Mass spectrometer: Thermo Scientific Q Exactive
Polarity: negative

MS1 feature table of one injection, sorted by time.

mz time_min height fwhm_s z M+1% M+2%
578.302 1.92 2.4e5 3 1 35 -
339.145 1.92 2.4e5 2 - - -
334.056 1.92 2.4e5 2 - - -
317.161 1.92 2.0e5 4 - - -
213.150 1.92 1.8e5 4 - - -
187.098 1.92 1.7e5 4 - - -
578.346 1.92 1.7e5 3 - - -
356.104 1.92 1.5e5 2 - - -
333.192 1.92 1.5e5 2 - - -
264.009 1.92 1.5e5 2 - - -
215.092 1.92 1.4e5 2 - - -
554.302 1.92 1.4e5 3 1 30 -
480.309 1.92 1.4e5 3 - - -
184.098 1.92 1.1e5 5 - - -
163.077 1.92 1.1e5 3 - - -
351.166 1.92 1.0e5 2 - - -
452.279 1.92 1.0e5 2 - - -
556.318 1.92 9.4e4 3 - - -
512.269 1.92 9.3e4 2 - - -
580.362 1.92 8.8e4 3 - - -
172.098 1.92 8.7e4 19 - - -
129.092 1.92 8.4e4 26 - - -
229.108 1.92 8.2e4 2 - - -
243.124 1.92 7.9e4 4 - - -
201.113 1.92 7.7e4 4 - - -
277.129 1.92 7.5e4 10 - - -
275.114 1.92 7.2e4 2 - - -
104.021 1.92 7.1e4 5 - - -
147.066 1.92 6.8e4 3 - - -
201.077 1.92 6.4e4 4 - - -
257.140 1.92 6.3e4 3 - - -
335.171 1.92 6.2e4 7 - - -
287.150 1.92 5.7e4 4 - - -
410.201 1.92 5.6e4 2 - - -
285.134 1.92 5.5e4 2 - - -
307.112 1.92 5.5e4 4 - - -
133.992 1.92 4.9e4 4 - - -
185.155 1.92 4.4e4 44 - - -
227.129 1.92 4.4e4 4 - - -
227.165 1.92 4.4e4 4 - - -
79.957 1.92 4.2e4 6 - - -
319.140 1.92 4.1e4 5 - - -
154.051 1.92 4.0e4 4 - - -
153.092 1.92 3.9e4 10 - - -
349.187 1.92 3.8e4 3 - - -
98.967 1.93 2.8e5 7 - - -
305.161 1.93 2.7e5 5 - - -
166.835 1.93 2.2e5 3 - - -
164.838 1.93 2.0e5 11 - - -
247.990 1.93 1.0e5 2 - - -
168.832 1.93 8.1e4 11 - - -
136.991 1.93 5.6e4 5 - - -
325.129 1.93 4.6e4 4 - - -
136.878 1.93 4.2e4 4 - - -
141.071 1.95 1.2e5 9 - - -
122.037 1.95 8.8e4 4 - - -
509.123 1.95 5.0e4 6 - - -
121.072 1.95 3.6e4 6 - - -
166.835 1.96 1.9e5 13 - - -
192.067 1.96 1.7e5 11 1 12 -
185.072 1.96 4.7e4 3 - - -
166.027 1.96 3.3e4 2 - - -
156.999 1.96 3.2e4 20 - - -
201.802 1.97 2.4e5 12 - - -
155.866 1.97 1.4e5 14 - - -
180.860 1.97 7.8e4 15 - - -
218.006 1.97 3.7e4 14 - - -
418.326 1.97 3.5e4 12 - - -
179.860 1.97 3.5e4 11 - - -
238.913 1.97 3.4e4 11 - - -
153.869 1.98 2.4e5 12 - - -
194.906 1.98 4.3e4 12 - - -
199.964 1.98 3.6e4 15 - - -
276.978 1.98 3.1e4 9 - - -
203.023 1.99 4.6e4 18 - - -
268.801 1.99 3.0e4 9 - - -
209.949 2.00 6.6e4 6 - - -
178.859 2.00 5.7e4 13 - - -
149.061 2.00 3.3e4 21 - - -
139.020 2.00 2.9e4 18 - - -
182.930 2.01 3.1e5 7 1 12 44
159.905 2.01 7.7e4 9 - - -
223.020 2.01 5.4e4 11 - - -
174.861 2.01 5.0e4 11 - - -
156.866 2.01 4.2e4 16 - - -
131.014 2.01 4.2e4 13 - - -
227.023 2.01 3.4e4 10 - - -
121.944 2.01 2.9e4 16 - - -
132.886 2.02 7.3e4 24 - - -
177.860 2.02 4.8e4 16 - - -
234.976 2.02 4.6e4 15 - - -
146.966 2.02 3.3e4 8 - - -
202.026 2.02 3.3e4 18 - - -
140.963 2.03 1.4e5 9 - - -
251.945 2.03 5.2e4 11 - - -
175.965 2.03 3.8e4 19 - - -
201.025 2.04 2.8e5 20 1 7 -
125.900 2.04 2.0e5 16 - - -
125.899 2.04 1.4e5 18 - - -
291.145 2.04 5.4e4 12 - - -
267.054 2.04 4.8e4 9 - - -
161.842 2.04 4.3e4 18 - - -
132.946 2.04 4.3e4 22 - - -
190.037 2.04 3.0e4 8 - - -
216.981 2.05 1.9e5 20 - - -
165.041 2.05 4.1e4 12 - - -
127.897 2.06 6.8e4 16 - - -
179.054 2.06 3.5e4 11 - - -
138.860 2.06 3.5e4 18 - - -
141.070 2.07 1.3e5 13 - - -
179.038 2.07 6.7e4 21 - - -
163.988 2.07 5.5e4 38 - - -
178.051 2.09 3.2e5 16 - - -
90.019 2.15 6.4e4 24 - - -
167.837 2.18 5.8e4 8 - - -
141.071 2.20 5.1e4 8 - - -
108.902 2.21 8.0e4 68 - - -
140.964 2.21 5.2e4 11 - - -
146.028 2.21 4.0e4 19 - - -
166.018 2.27 9.2e4 28 - - -
92.899 2.28 3.1e4 39 - - -
285.972 2.30 4.0e4 30 - - -
241.965 2.31 4.2e4 36 - - -
182.002 2.37 5.5e4 19 - - -
198.935 2.37 4.6e4 22 - - -
226.005 2.37 3.5e4 16 - - -
183.999 2.40 6.1e4 17 - - -
694.667 2.40 3.2e4 6 - - -
695.332 2.40 3.0e4 8 - - -
123.949 2.41 2.7e5 14 - - -
125.946 2.41 2.7e5 14 - - -
74.940 2.41 2.5e5 14 - - -
108.920 2.41 1.5e5 13 - - -
106.923 2.41 1.4e5 14 - - -
349.996 2.41 3.4e4 14 - - -
329.483 2.42 2.8e5 12 - - -
330.481 2.42 2.3e5 12 - - -
356.983 2.42 1.4e5 12 - - -
355.985 2.42 1.2e5 11 - - -
303.980 2.42 1.1e5 12 - - -
250.977 2.42 9.2e4 12 - - -
224.007 2.42 6.8e4 17 - - -
357.982 2.42 6.2e4 10 - - -
332.478 2.42 6.1e4 10 - - -
358.980 2.42 4.4e4 9 - - -
302.928 2.42 4.2e4 27 - - -
305.977 2.42 3.9e4 11 - - -
407.989 2.42 3.7e4 11 - - -
302.981 2.42 3.2e4 12 - - -
489.491 2.42 3.0e4 10 - - -
328.484 2.43 2.1e5 12 - - -
248.979 2.43 1.4e5 12 - - -
301.983 2.43 1.3e5 12 - - -
331.480 2.43 1.3e5 13 - - -
327.486 2.43 1.3e5 11 - - -
354.986 2.43 1.3e5 10 - - -
462.990 2.43 1.2e5 13 1 32 67
246.982 2.43 7.8e4 12 - - -
498.325 2.43 6.0e4 10 - - -
299.986 2.43 5.9e4 11 - - -
409.986 2.43 5.2e4 11 1 36 47
222.010 2.43 5.1e4 16 - - -
237.003 2.43 4.8e4 16 - - -
499.656 2.43 4.6e4 9 - - -
498.990 2.43 4.6e4 12 - - -
461.991 2.43 4.4e4 11 - - -
497.659 2.43 3.8e4 10 - - -
382.486 2.43 3.4e4 11 - - -
466.983 2.43 3.3e4 14 - - -
500.322 2.43 3.2e4 10 - - -
838.005 2.43 2.9e4 10 - - -
199.970 2.44 1.6e5 14 - - -
127.944 2.44 9.0e4 14 - - -
118.001 2.44 8.1e4 16 - - -
200.932 2.44 6.0e4 20 - - -
169.007 2.44 5.2e4 15 - - -
171.004 2.44 5.1e4 17 - - -
517.989 2.44 3.1e4 9 - - -
91.967 2.45 9.1e4 12 - - -
110.917 2.45 4.8e4 13 - - -
353.987 2.45 4.3e4 11 - - -
515.992 2.45 3.0e4 12 - - -
180.947 2.45 2.9e4 14 - - -
383.485 2.45 2.9e4 11 - - -
116.004 2.46 1.2e5 18 - - -
460.993 2.46 7.3e4 12 - - -
100.040 2.46 6.2e4 23 - - -
178.950 2.46 4.5e4 13 - - -
176.953 2.46 3.5e4 13 - - -
235.006 2.46 3.2e4 17 - - -
202.929 2.47 3.3e4 19 - - -
123.049 2.47 3.1e4 21 - - -
348.998 2.48 3.1e4 14 - - -
242.961 2.49 8.3e4 31 - - -
108.030 2.49 7.0e4 20 - - -
148.864 2.49 3.7e4 38 - - -
146.867 2.50 1.1e5 41 - - -
102.020 2.50 5.5e4 19 - - -
286.968 2.50 4.9e4 33 - - -
144.030 2.51 1.4e5 22 - - -
